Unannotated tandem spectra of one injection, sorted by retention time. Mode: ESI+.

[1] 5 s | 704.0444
m/z	rel_int
582.0206	60
602.0208	76
644.0124	1000
645.0185	129

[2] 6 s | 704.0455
m/z	rel_int
582.0249	44
602.0187	114
644.0085	1000
645.0126	133
646.0116	57

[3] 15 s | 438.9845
m/z	rel_int
80.9483	131
82.9444	39
96.9197	22
112.8967	20
126.9727	17
132.0033	17
135.0031	17
138.9059	61
140.9035	68
150.0139	15
154.9673	35
164.9305	96
171.9957	15
191.0425	20
198.8636	42
199.9899	67
200.0396	19
206.8936	14
207.0132	31
214.8896	26
216.8889	14
255.0329	55
256.8208	20
261.0445	21
293.9913	29
321.0072	17
323.0225	34
335.0205	29
337.0374	38
381.0228	243
382.0188	42
390.9800	21
396.9953	22
403.0075	1000
404.0110	71
405.0122	20

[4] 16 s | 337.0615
m/z	rel_int
96.9224	16
103.9845	37
120.0030	21
132.0029	456
133.0072	18
134.0179	45
138.0526	118
145.9822	21
146.0184	323
147.0220	19
160.0348	105
164.0302	26
175.0450	173
178.0083	200
182.0421	40
187.0453	16
189.0603	53
190.0085	34
191.0749	20
203.0451	35
203.0765	246
204.0241	586
204.0789	22
205.0285	30
217.0558	82
221.0510	96
221.0860	59
233.0510	174
235.0664	58
247.0653	75
261.0446	115
277.0374	17
279.0555	639
280.0563	48
293.0733	32
337.0616	1000

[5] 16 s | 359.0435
m/z	rel_int
126.9761	67
132.0032	307
134.0174	67
135.0211	25
138.0522	57
144.9838	22
146.0184	157
153.9830	21
160.0330	86
171.9936	20
175.0466	93
178.0098	63
189.0591	46
197.9754	24
199.9904	498
203.0780	18
204.0240	313
226.0057	103
228.0257	19
241.0209	34
243.0314	65
255.0325	262
257.0486	215
261.0442	32
269.0483	1000
270.0517	85
271.0620	54
283.0280	64
287.0595	52
288.0633	18
301.0362	340
302.0435	55
313.0405	18
315.0564	100
316.0588	27
359.0439	626

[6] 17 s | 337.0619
m/z	rel_int
103.9848	37
132.0026	479
133.0088	27
134.0178	52
138.0508	119
145.9850	24
146.0187	268
147.0202	40
160.0349	102
164.0301	26
175.0448	191
177.0594	26
178.0076	260
182.0423	43
189.0596	45
190.0089	42
191.0766	25
203.0438	34
203.0771	309
204.0239	697
205.0286	38
213.0518	28
217.0549	102
221.0497	99
221.0862	97
231.0566	83
233.0510	145
235.0664	47
243.0549	27
247.0638	62
261.0465	97
279.0558	605
280.0573	56
289.0624	51
317.0562	50
337.0614	1000

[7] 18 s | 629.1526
m/z	rel_int
160.0603	15
203.0759	12
204.0241	29
279.0569	15
315.0789	105
316.0815	13
337.0615	1000
338.0647	121
339.0659	25

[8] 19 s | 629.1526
m/z	rel_int
160.0593	54
203.0527	22
204.0249	41
213.0030	15
258.9814	21
279.0503	28
293.0956	35
315.0779	132
317.0507	18
331.0422	32
337.0065	12
337.0612	1000
338.0641	107
353.0262	28
375.0042	21
396.9987	15

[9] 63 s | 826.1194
m/z	rel_int
146.0611	41
159.0898	28
188.0700	315
189.0760	77
205.0964	166
206.1028	28
209.0773	18
249.0607	52
540.0068	30
622.0280	1000
623.0302	188
624.0347	29

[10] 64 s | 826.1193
m/z	rel_int
146.0595	32
188.0705	347
189.0741	52
205.0963	136
206.1006	11
249.0603	49
540.0067	18
621.9025	11
622.0300	1000
623.0311	145
624.0359	20
644.0026	15

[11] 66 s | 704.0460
m/z	rel_int
175.0321	54
249.0588	175
602.0165	94
644.0090	1000
645.0072	230

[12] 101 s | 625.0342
m/z	rel_int
331.9539	17
393.9711	22
413.9757	19
415.9730	16
455.9869	19
475.9935	23
477.9909	43
540.0053	106
541.0103	15
558.0173	38
622.0285	1000
623.0317	179

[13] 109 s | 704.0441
m/z	rel_int
602.0148	55
644.0114	1000
645.0120	244

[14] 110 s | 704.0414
m/z	rel_int
602.0322	61
644.0087	1000
645.0060	115
685.9723	42

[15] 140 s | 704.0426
m/z	rel_int
602.0262	115
644.0104	1000
644.0937	45
645.0167	69

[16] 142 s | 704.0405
m/z	rel_int
602.0312	51
644.0087	1000
645.0154	157

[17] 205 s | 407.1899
m/z	rel_int
349.1825	385
407.1887	1000

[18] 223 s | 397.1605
m/z	rel_int
113.0193	23
361.1810	62
397.1595	1000

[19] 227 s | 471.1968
m/z	rel_int
108.0434	21
156.0785	30
254.1036	11
311.0804	13
353.0960	20
435.2200	113
436.2203	25
468.2541	14
471.1963	1000

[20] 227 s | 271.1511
m/z	rel_int
271.1502	1000

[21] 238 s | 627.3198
m/z	rel_int
327.0881	40
479.9976	60
542.0076	66
560.0267	37
569.3086	58
570.3090	39
624.0336	750
625.0328	180
627.3205	1000

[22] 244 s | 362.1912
m/z	rel_int
245.0690	396
362.1954	1000

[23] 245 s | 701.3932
m/z	rel_int
602.0220	17
644.0134	108
645.0149	22
699.3229	14
701.3926	1000

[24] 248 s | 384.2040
m/z	rel_int
133.0857	70
193.0850	60
221.1201	47
233.0760	59
251.0847	50
381.6929	58
384.2026	1000

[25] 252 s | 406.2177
m/z	rel_int
144.0772	53
221.1121	47
221.1395	48
223.0924	161
246.1849	114
406.2163	1000

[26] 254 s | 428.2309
m/z	rel_int
89.0584	18
218.0950	23
425.2222	36
425.7195	32
426.2066	13
428.2300	1000

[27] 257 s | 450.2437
m/z	rel_int
133.0848	16
177.1138	11
188.1008	9
221.1537	10
233.0666	9
251.0765	12
304.1871	13
331.1682	9
447.2385	52
447.7343	52
450.2439	1000

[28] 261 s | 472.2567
m/z	rel_int
89.0594	13
177.1204	13
189.0435	10
266.9781	9
277.0930	10
469.2461	60
469.7506	11
470.2523	12
472.2567	1000

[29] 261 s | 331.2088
m/z	rel_int
227.1170	41
241.0990	35
268.0987	61
329.1939	188
331.2093	1000

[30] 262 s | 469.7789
m/z	rel_int
89.0582	1000
144.0754	685
240.1165	669
452.2599	693
467.2189	685

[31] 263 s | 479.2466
m/z	rel_int
177.1126	70
314.2204	42
332.2212	81
451.2453	43
479.2463	1000

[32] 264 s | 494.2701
m/z	rel_int
133.0869	25
135.0025	19
140.0704	14
243.1173	15
252.9223	13
332.2221	30
333.2256	14
351.2369	13
491.1589	121
491.2615	30
492.1675	20
492.2930	54
494.2691	1000

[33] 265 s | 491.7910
m/z	rel_int
89.0585	156
90.9777	75
103.0356	113
133.0856	152
239.1271	83
315.1508	80
332.2250	124
355.0494	77
439.1565	111
453.1803	136
489.1619	1000
490.1668	220

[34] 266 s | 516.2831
m/z	rel_int
89.0622	12
133.0854	13
134.9995	8
177.1090	7
333.0672	18
349.0312	8
385.0421	7
513.2705	23
513.7692	12
514.2816	9
516.2823	1000

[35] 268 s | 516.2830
m/z	rel_int
89.0606	88
516.2814	1000

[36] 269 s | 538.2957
m/z	rel_int
89.0593	21
144.0782	21
166.0876	12
535.2863	19
538.2951	1000

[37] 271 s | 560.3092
m/z	rel_int
89.0579	9
133.0849	14
144.0797	7
166.0901	7
557.2996	24
557.7944	9
558.3027	8
560.3090	1000

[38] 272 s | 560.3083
m/z	rel_int
89.0589	47
124.0820	51
133.0852	190
140.0681	49
388.2122	54
560.3081	1000

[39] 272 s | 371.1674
m/z	rel_int
247.9350	51
249.4726	51
267.4744	45
270.4735	74
279.4729	47
297.4862	70
299.4875	50
307.4892	71
371.1676	1000

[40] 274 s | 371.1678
m/z	rel_int
270.4731	75
279.4791	86
288.4856	37
297.4911	65
307.4892	62
317.4904	51
371.1684	1000

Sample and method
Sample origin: Homo sapiens
Acquired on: maXis
Preparation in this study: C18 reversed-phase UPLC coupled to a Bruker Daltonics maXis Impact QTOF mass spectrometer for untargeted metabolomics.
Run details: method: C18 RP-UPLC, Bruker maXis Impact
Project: ONR Fecal match - ONR Plasma match
Keywords: human feces, human plasma
Accession: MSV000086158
